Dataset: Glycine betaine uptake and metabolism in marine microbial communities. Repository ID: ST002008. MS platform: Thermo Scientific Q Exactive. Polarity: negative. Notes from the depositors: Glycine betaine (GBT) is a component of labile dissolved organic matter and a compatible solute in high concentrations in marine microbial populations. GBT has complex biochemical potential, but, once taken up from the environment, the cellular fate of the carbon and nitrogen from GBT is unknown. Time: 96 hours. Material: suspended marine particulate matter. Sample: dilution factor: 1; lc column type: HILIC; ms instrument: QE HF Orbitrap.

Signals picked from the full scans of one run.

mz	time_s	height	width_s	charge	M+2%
162.0664	181	1.9e5	6	-	-
135.0665	181	1.1e5	7	-	-
134.8936	182	1.5e5	10	-	-
61.0174	183	4.0e5	5	-	-
336.3275	184	1.1e5	6	-	-
378.9649	185	2.2e5	22	-	-
438.8822	185	1.5e5	18	-	-
239.1398	185	1.1e5	17	-	-
60.8695	188	5.7e5	9	-	-
162.9592	188	2.4e5	85	-	-
96.9762	190	9.3e4	7	-	-
61.0269	191	3.2e5	60	-	-
376.9667	191	2.5e5	22	-	-
95.9790	191	1.3e5	7	-	-
96.9686	191	9.3e4	7	-	-
227.2015	192	1.4e5	19	-	-
171.0669	192	2.9e5	6	-	-
440.8803	192	2.2e5	25	-	-
135.0666	192	1.6e5	15	-	-
97.0395	192	1.4e5	21	-	-
154.0864	193	1.4e5	9	-	-
80.9155	194	1.2e5	6	-	-
162.0665	194	1.1e5	7	-	-
132.0556	195	7.1e5	7	-	-
133.0509	195	2.3e5	6	-	-
74.0234	195	1.6e5	16	-	-
107.0239	195	1.6e5	18	-	-
92.0494	195	1.6e5	32	-	-
442.8783	195	1.4e5	17	-	-
524.8376	195	1.4e5	12	-	-
87.0188	196	1.5e5	21	-	-
146.9650	198	1.5e5	28	-	-
325.1844	198	1.1e5	7	-	-
526.8357	202	1.4e5	18	-	-
92.0242	203	4.3e5	6	-	-
133.0509	203	2.9e5	8	-	-
95.0239	203	2.2e5	22	-	-
227.9242	203	1.8e5	9	-	-
145.0510	205	5.6e5	6	-	-
136.0506	205	3.9e5	8	-	-
121.0508	205	3.7e5	7	-	-
120.0556	205	3.5e5	8	-	-
186.0779	205	2.3e5	7	-	-
148.0506	205	2.3e5	12	-	-
118.0399	205	2.2e5	9	-	-
171.0667	205	2.1e5	8	-	-
125.0345	206	2.5e5	19	-	-
562.8729	206	1.1e5	7	-	-
228.9316	208	2.5e5	27	-	-
110.9746	209	4.7e5	19	-	-
88.0027	209	1.4e5	9	-	-
130.0630	210	2.6e5	17	-	-
82.9529	212	2.2e5	19	-	-
146.9651	213	1.2e5	8	-	-
128.0342	213	1.2e5	7	-	-
154.0865	214	1.3e5	20	-	-
138.0186	216	1.9e5	67	-	-
157.0511	217	8.1e5	6	-	-
163.0616	217	8.1e5	7	-	-
118.0399	217	7.6e5	7	-	-
186.0779	217	7.3e5	6	-	-
159.0667	217	6.9e5	5	-	-
147.0666	217	6.6e5	6	-	-
148.0507	217	6.4e5	6	-	-
60.8695	217	6.4e5	6	-	-
177.0774	217	4.7e5	7	-	-
146.0714	217	4.6e5	7	-	-
175.0617	217	4.2e5	9	-	-
122.0348	217	4.1e5	7	-	-
150.0663	217	3.9e5	10	-	-
184.0621	217	3.8e5	7	-	-
162.0664	217	3.3e5	10	-	-
173.0823	217	3.0e5	7	-	-
121.0396	217	2.8e5	8	-	-
60.9678	217	2.7e5	7	-	-
135.0665	217	2.1e5	15	-	-
95.9789	217	1.8e5	47	-	-
60.9740	217	1.7e5	6	-	-
61.0273	218	2.8e5	7	-	-
227.9202	218	2.2e5	37	-	-
61.0173	219	5.5e5	23	-	-
186.0063	220	4.2e5	23	-	-
137.0346	220	1.6e5	20	-	-
239.1397	220	1.3e5	17	-	-
122.9664	220	1.6e5	35	-	-
72.0079	220	1.4e5	20	-	-
92.0242	222	8.1e5	4	-	-
82.0286	222	6.6e5	4	-	-
68.0130	222	6.3e5	5	-	-
136.0506	222	4.2e5	5	-	-
95.0239	222	3.5e5	4	-	-
61.0269	222	3.3e5	16	-	-
96.0555	222	2.3e5	9	-	-
61.0366	222	2.2e5	14	-	-
114.0185	222	2.2e5	16	-	-
60.9575	224	2.3e5	8	-	-
239.1064	224	9.8e4	7	-	-
60.8695	225	4.8e5	6	-	-
100.0392	226	1.7e5	23	-	-
102.0548	227	1.5e5	21	-	-
111.0188	228	1.0e5	10	-	-
121.0508	229	4.1e5	7	-	-
81.0446	229	3.4e5	9	-	-
162.0663	229	1.7e5	7	-	-
325.1842	229	1.3e5	25	-	-
281.2484	229	1.2e5	7	-	-
160.0619	229	8.5e4	7	-	-
141.0004	233	1.2e5	53	-	-
65.0133	234	7.5e5	10	-	-
145.0509	234	7.0e5	4	-	-
120.0555	234	5.3e5	4	-	-
134.0349	234	3.5e5	10	-	-
144.0558	234	1.9e5	7	-	-
92.0242	234	5.9e5	4	-	-
82.0286	234	4.9e5	4	-	-
99.0188	234	4.8e5	4	-	-
87.0075	234	1.6e5	37	-	-
60.8695	235	7.4e5	7	-	-
60.9793	235	6.2e5	4	-	-
294.9037	235	1.4e5	9	-	-
63.9994	236	2.1e5	49	-	-
129.0910	236	1.6e5	13	-	-
336.3273	236	1.1e5	14	-	-
60.9734	237	2.0e5	13	-	-
227.9159	239	2.1e5	9	-	-
311.1689	239	1.8e5	76	-	-
60.9572	240	2.7e5	10	-	-
103.0389	240	2.3e5	12	-	-
188.9387	240	2.1e5	84	-	-
239.1399	240	1.3e5	6	-	-
126.9039	241	6.6e5	12	-	-
150.0663	244	4.1e5	6	-	-
65.0133	245	8.4e5	7	-	-
120.0556	245	7.3e5	4	-	-
105.0446	245	6.6e5	7	-	-
121.0507	245	6.5e5	5	-	-
186.0778	245	5.7e5	6	-	-
136.0506	245	5.7e5	4	-	-
133.0509	245	5.5e5	7	-	-
123.0552	245	5.0e5	6	-	-
148.0506	245	5.0e5	6	-	-
159.0667	245	4.6e5	7	-	-
110.0347	245	4.4e5	7	-	-
134.0349	245	4.3e5	4	-	-
147.0666	245	4.2e5	8	-	-
82.0286	245	4.1e5	6	-	-
111.0552	245	4.0e5	7	-	-
124.0505	245	3.0e5	5	-	-
123.9009	245	1.7e5	24	-	-
137.0346	245	1.6e5	7	-	-
137.9395	246	1.6e5	106	-	-
60.9735	248	2.2e5	36	-	-
325.1841	248	1.1e5	4	-	-
184.0067	248	2.4e5	9	-	-
61.9911	250	2.2e5	15	-	-
211.9461	250	1.2e5	6	-	-
209.9485	251	8.3e5	8	-	-
61.0033	251	3.1e5	20	-	-
61.0270	252	3.5e5	14	-	-
63.9994	252	1.5e5	8	-	-
130.0399	253	6.8e5	4	-	-
120.0556	253	6.5e5	6	-	-
121.0508	253	6.2e5	16	-	-
171.0667	253	6.2e5	7	-	-
118.0399	253	5.5e5	4	-	-
131.0352	253	5.2e5	4	-	-
172.0622	253	3.7e5	9	-	-
144.0557	253	2.9e5	11	-	-
227.9154	253	2.0e5	28	-	-
80.0105	253	2.0e5	41	-	-
187.0617	253	2.0e5	9	-	-
108.0555	253	1.8e5	11	-	-
116.0242	253	1.4e5	8	-	-
60.8695	254	7.2e5	10	-	-
61.0034	255	3.8e5	26	-	-
74.0234	255	2.3e5	9	-	-
61.0095	255	1.4e5	11	-	-
214.0801	256	2.0e5	17	-	-
325.1843	256	9.1e4	7	-	-
81.0445	257	6.0e5	11	-	-
177.0774	257	4.0e5	8	-	-
150.0664	257	3.8e5	7	-	-
124.0505	257	3.6e5	9	-	-
122.0348	257	3.4e5	5	-	-
138.0663	257	3.1e5	7	-	-
60.9569	257	3.0e5	14	-	-
65.9972	257	2.9e5	9	-	-
175.0618	257	2.8e5	9	-	-
108.0191	257	2.5e5	8	-	-
61.9981	257	1.8e5	8	-	-
60.9665	259	8.2e5	15	-	-
65.0133	259	8.2e5	7	-	-
92.0241	259	8.1e5	11	-	-
163.0616	259	6.4e5	10	-	-
68.0129	259	5.3e5	14	-	-
136.0506	259	5.2e5	10	-	-
148.0506	259	5.1e5	11	-	-
147.0667	259	4.3e5	7	-	-
110.0348	259	3.3e5	8	-	-
146.0714	259	2.6e5	5	-	-
